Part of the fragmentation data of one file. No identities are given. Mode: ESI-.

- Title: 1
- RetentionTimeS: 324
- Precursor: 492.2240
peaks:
61.9885		100
202.0788		6

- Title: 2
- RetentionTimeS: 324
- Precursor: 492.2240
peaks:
61.9885		100
202.0788		13

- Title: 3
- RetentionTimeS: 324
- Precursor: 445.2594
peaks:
164.0478		3
176.0476		4
202.0788		5
208.0378		3
208.0739		14
401.2316		10
445.2626		100

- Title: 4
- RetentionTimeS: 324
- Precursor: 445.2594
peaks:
445.2594		100

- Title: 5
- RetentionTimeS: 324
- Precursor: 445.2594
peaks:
113.0244		7
164.0480		5
176.0480		6
177.0556		8
202.0788		7
208.0749		15
339.1942		5
357.2067		6
359.2226		5
401.2326		27
445.2624		100

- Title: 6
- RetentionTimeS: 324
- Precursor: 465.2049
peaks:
465.2048		100

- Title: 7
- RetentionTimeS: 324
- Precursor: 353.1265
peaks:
353.1266		100

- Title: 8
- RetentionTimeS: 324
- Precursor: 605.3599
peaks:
73.0408		10
88.0405		37
115.0514		13
542.3641		100

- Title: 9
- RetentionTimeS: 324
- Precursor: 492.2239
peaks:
61.9884		100
202.0513		6
202.0788		13
423.1323		17

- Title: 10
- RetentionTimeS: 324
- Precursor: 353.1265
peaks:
175.0281		100
176.0358		82
310.0731		8
353.1276		78

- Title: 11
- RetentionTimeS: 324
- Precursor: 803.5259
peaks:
202.0788		5
235.1814		3
270.2190		3
297.2184		3
380.2667		5
398.2771		17
696.5034		68
697.5075		6
713.5010		3
740.5292		29
741.5335		3
757.5267		4
803.5253		100

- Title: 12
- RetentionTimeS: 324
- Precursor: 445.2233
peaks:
445.2234		100

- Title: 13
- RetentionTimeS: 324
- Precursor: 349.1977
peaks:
286.2025		95
287.2058		15
349.1977		100

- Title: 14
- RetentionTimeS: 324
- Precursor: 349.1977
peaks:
61.9884		100
202.0788		11

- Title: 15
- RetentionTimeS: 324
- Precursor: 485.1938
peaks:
61.9884		29
175.0275		62
176.0354		40
202.0788		25
353.1267		100
422.1971		77

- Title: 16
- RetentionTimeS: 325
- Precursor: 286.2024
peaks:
286.2025		100

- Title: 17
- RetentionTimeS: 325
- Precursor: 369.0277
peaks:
367.0308		96
369.0276		100

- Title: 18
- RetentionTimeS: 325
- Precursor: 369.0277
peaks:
96.9601		100
202.0788		24
259.1009		93
295.0778		33
297.0743		20
331.0544		28
333.0514		64
369.0277		71

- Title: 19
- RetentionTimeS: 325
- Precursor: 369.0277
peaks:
96.9601		100
202.0788		21
259.1009		77
295.0775		33
297.0750		19
331.0548		25
333.0514		55
369.0278		59

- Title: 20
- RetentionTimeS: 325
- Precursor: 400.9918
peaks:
400.9919		100

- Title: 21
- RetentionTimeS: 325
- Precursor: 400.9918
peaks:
96.9602		100
202.0788		35
257.0854		26
293.0620		28
329.0388		33
365.0152		80
400.9919		47

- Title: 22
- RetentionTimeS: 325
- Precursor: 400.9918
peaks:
96.9601		100
114.9262		14
202.0788		16
257.0852		23
293.0620		31
329.0388		34
365.0150		66
400.9920		53

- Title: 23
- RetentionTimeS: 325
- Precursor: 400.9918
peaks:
96.9602		100
202.0788		40
257.0854		35
293.0620		38
329.0390		38
365.0154		79
400.9918		45

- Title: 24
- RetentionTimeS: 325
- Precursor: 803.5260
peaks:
144.0779		4
202.0788		12
235.1816		7
252.2083		7
270.2186		9
398.2765		12
696.5030		100
697.5054		9
713.4993		5
740.5296		8

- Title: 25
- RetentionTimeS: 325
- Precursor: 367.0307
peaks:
367.0307		100

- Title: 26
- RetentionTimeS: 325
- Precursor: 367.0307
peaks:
79.9574		12
96.9602		100
202.0788		19
259.1012		91
295.0780		47
331.0548		84
367.0310		66

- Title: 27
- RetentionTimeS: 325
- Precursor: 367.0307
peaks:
96.9602		100
202.0788		45
259.1009		60
295.0782		29
331.0548		67
367.0310		50

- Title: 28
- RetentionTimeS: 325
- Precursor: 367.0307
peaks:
79.9574		15
96.9601		100
202.0788		21
259.1010		81
295.0776		50
331.0546		75
367.0309		60

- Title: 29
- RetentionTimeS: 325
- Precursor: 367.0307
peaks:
96.9602		100
202.0788		31
259.1010		51
295.0778		37
331.0547		54
367.0310		32

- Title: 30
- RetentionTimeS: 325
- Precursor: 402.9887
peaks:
400.9919		72
402.9887		100
